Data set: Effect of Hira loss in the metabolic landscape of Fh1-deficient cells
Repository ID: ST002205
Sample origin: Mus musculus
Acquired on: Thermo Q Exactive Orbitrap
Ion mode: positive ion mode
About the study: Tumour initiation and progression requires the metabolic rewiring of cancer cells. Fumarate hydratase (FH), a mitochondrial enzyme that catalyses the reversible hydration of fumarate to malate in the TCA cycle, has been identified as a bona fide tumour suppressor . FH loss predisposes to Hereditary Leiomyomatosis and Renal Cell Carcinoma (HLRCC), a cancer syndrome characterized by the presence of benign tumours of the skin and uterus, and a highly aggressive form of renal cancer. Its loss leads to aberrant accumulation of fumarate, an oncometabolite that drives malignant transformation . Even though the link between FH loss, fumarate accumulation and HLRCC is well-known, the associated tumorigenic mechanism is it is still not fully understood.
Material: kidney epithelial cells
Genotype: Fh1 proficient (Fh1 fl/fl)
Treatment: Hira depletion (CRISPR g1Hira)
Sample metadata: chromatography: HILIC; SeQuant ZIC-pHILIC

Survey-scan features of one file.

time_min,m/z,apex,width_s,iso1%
9.45,213.112,2.9e5,6,-
9.45,169.097,2.6e5,14,-
9.45,206.140,2.5e5,12,-
9.45,611.183,2.2e5,9,-
9.47,251.000,1.4e6,26,-
9.47,328.011,1.3e6,29,-
9.47,217.129,1.1e6,12,-
9.47,212.112,6.9e5,17,-
9.47,313.175,5.6e5,24,-
9.47,339.620,4.5e5,12,-
9.47,141.066,4.3e5,16,-
9.47,501.221,4.0e5,6,-
9.47,217.107,3.5e5,10,-
9.47,229.118,3.5e5,16,-
9.47,332.185,3.1e5,14,-
9.47,190.117,3.1e5,13,-
9.47,374.062,2.7e5,10,-
9.47,142.097,2.3e5,13,-
9.47,224.128,2.3e5,13,-
9.49,212.103,2.7e6,34,-
9.49,290.134,2.5e6,10,11
9.49,88.076,1.8e6,26,-
9.49,330.008,1.3e6,30,-
9.49,149.023,6.6e5,20,-
9.49,231.133,6.2e5,21,-
9.49,344.034,4.8e5,17,-
9.49,288.144,4.6e5,15,-
9.49,346.031,4.4e5,10,-
9.49,139.050,4.4e5,23,-
9.49,146.081,4.3e5,15,-
9.49,353.207,4.1e5,10,-
9.49,275.103,3.5e5,15,-
9.49,158.154,3.4e5,19,-
9.49,101.060,3.0e5,14,-
9.49,190.957,2.9e5,15,-
9.49,394.188,2.8e5,12,-
9.49,506.205,2.7e5,21,-
9.49,130.159,2.7e5,12,-
9.49,172.097,2.5e5,17,-
9.49,550.708,2.3e5,13,-
9.49,200.173,2.3e5,19,-
9.51,239.138,1.0e6,26,-
9.51,178.059,8.1e5,17,-
9.51,228.123,4.9e5,15,-
9.51,298.096,4.9e5,19,-
9.51,82.052,4.8e5,5,-
9.51,396.168,3.8e5,12,-
9.51,128.070,3.4e5,26,-
9.51,188.958,2.6e5,15,-
9.51,199.180,2.4e5,9,-
9.51,106.086,2.4e5,8,-
9.51,486.280,2.3e5,10,-
9.51,331.152,2.2e5,9,-
9.51,336.147,2.2e5,20,-
9.51,129.102,2.1e5,12,-
9.51,249.123,2.1e5,15,-
9.51,151.123,2.1e5,20,-
9.53,212.115,5.0e5,14,-
9.53,136.062,4.5e5,14,-
9.53,126.055,4.2e5,20,-
9.53,186.221,4.1e5,19,-
9.53,610.183,4.0e5,22,-
9.53,235.154,3.5e5,8,-
9.53,212.060,3.1e5,15,-
9.53,138.066,3.0e5,20,-
9.53,205.143,2.9e5,31,-
9.53,185.092,2.8e5,14,-
9.53,336.180,2.6e5,10,-
9.53,243.149,2.5e5,12,-
9.53,212.013,2.5e5,12,-
9.53,127.086,2.4e5,7,-
9.53,231.097,2.2e5,16,-
9.53,261.159,2.2e5,20,-
9.53,333.168,2.2e5,12,-
9.53,388.253,2.1e5,17,-
9.55,187.107,1.0e6,26,-
9.55,252.997,8.1e5,26,-
9.55,111.055,6.5e5,21,-
9.55,84.044,6.2e5,5,-
9.55,142.086,4.4e5,21,-
9.55,144.065,4.2e5,17,-
9.55,212.072,4.1e5,10,-
9.55,364.702,4.1e5,22,-
9.55,168.113,3.5e5,21,-
9.55,245.149,3.1e5,15,-
9.55,99.055,2.7e5,14,-
9.55,198.113,2.6e5,15,-
9.55,280.121,2.5e5,10,-
9.55,92.071,2.5e5,16,-
9.55,438.378,2.4e5,7,-
9.55,113.107,2.3e5,6,-
9.55,312.158,2.2e5,14,-
9.55,93.045,2.2e5,13,-
9.55,202.180,2.1e5,13,-
9.57,241.154,9.7e5,23,-
9.57,178.122,4.6e5,15,-
9.57,664.115,4.2e5,24,-
9.57,332.999,3.9e5,20,-
9.57,187.127,3.5e5,20,-
9.57,286.201,3.4e5,19,-
9.57,438.178,3.0e5,22,-
9.57,128.082,2.9e5,12,-
9.57,183.078,2.8e5,10,-
9.57,155.081,2.3e5,8,-
9.57,385.196,2.2e5,19,-
9.59,656.251,9.8e5,23,31
9.59,212.078,8.1e5,20,-
9.59,113.071,6.4e5,29,-
9.59,309.129,4.0e5,7,-
9.59,331.201,3.2e5,13,-
9.59,447.690,3.0e5,8,-
9.59,158.165,2.5e5,7,-
9.59,190.050,2.4e5,10,-
9.60,270.148,1.4e6,26,-
9.60,323.174,1.1e6,28,-
9.60,146.092,5.8e5,8,-
9.60,126.102,3.9e5,15,-
9.60,189.123,3.8e5,8,-
9.62,405.208,5.0e5,16,-
9.62,72.081,3.6e5,5,-
9.62,461.138,3.4e5,14,-
9.64,74.097,1.8e6,38,-
9.64,109.076,4.0e5,9,-
9.66,380.145,4.5e5,5,-
9.68,147.029,8.0e5,16,-
9.68,185.032,7.2e5,15,-
9.70,130.042,1.5e6,13,-
9.70,147.064,9.6e5,15,-
9.70,147.096,9.1e5,8,-
9.70,85.028,5.4e5,10,-
9.72,340.153,8.9e5,13,-
9.72,85.052,8.7e5,10,-
9.72,152.032,6.4e5,10,-
9.72,173.080,2.7e5,5,-
9.72,135.101,2.7e5,22,-
9.72,593.415,2.6e5,9,-
9.76,148.060,7.0e5,9,-
9.76,75.031,3.2e5,14,-
9.78,150.084,6.6e5,11,-
9.78,80.049,3.7e5,20,-
9.78,172.073,3.0e5,15,-
9.82,147.067,1.7e6,17,-
9.82,89.540,2.8e5,18,-
9.82,82.065,2.7e5,9,-
9.83,149.083,1.4e6,15,-
9.83,151.048,9.3e5,20,-
9.83,131.056,7.5e5,7,-
9.85,293.145,1.3e6,18,-
9.85,87.055,2.9e5,17,-
9.87,74.096,1.3e6,12,-
9.87,316.126,6.1e5,12,-
9.87,380.145,5.0e5,9,-
9.87,82.052,4.8e5,17,-
9.87,365.104,4.4e5,13,-
9.89,576.192,8.7e5,7,-
9.91,212.080,1.2e6,9,-
9.91,128.071,8.2e5,13,-
9.91,130.123,7.1e5,62,-
9.91,190.118,6.8e5,8,-
9.91,380.173,6.0e5,7,-
9.91,141.113,5.5e5,5,-
9.91,126.102,4.0e5,9,-
9.91,360.149,3.8e5,9,-
9.93,248.035,3.7e5,13,-
9.93,416.055,3.3e5,5,-
9.95,167.101,4.9e5,21,-
9.95,418.052,3.3e5,6,-
9.95,246.181,2.9e5,8,-
9.95,224.185,2.9e5,13,-
9.97,88.076,1.6e6,24,-
9.97,97.040,4.1e5,7,-
9.97,127.086,3.0e5,25,-
9.97,102.091,2.6e5,15,-
9.97,131.081,2.5e5,9,-
9.99,350.120,5.0e5,35,-
9.99,98.984,5.0e5,21,-
9.99,125.107,4.0e5,5,-
9.99,125.090,3.8e5,16,-
9.99,178.059,3.4e5,10,-
9.99,232.117,2.6e5,6,-
9.99,130.159,2.5e5,8,-
9.99,191.128,2.5e5,9,-
9.99,212.013,2.4e5,12,-
10.01,325.126,5.4e5,16,-
10.01,810.131,5.2e5,12,47
10.01,384.220,4.0e5,14,-
10.01,156.070,3.8e5,9,-
10.01,313.113,2.7e5,10,-
10.01,611.184,2.5e5,16,-
10.01,372.065,2.5e5,6,-
10.01,299.161,2.4e5,16,-
10.01,174.992,2.3e5,29,-
10.01,191.040,2.1e5,10,-
10.03,241.154,1.0e6,63,-
10.03,100.076,4.9e5,20,-
10.03,304.161,3.5e5,8,-
10.03,226.107,3.3e5,9,-
10.03,212.127,3.1e5,10,-
10.03,288.143,3.0e5,10,-
10.03,246.133,2.8e5,12,-
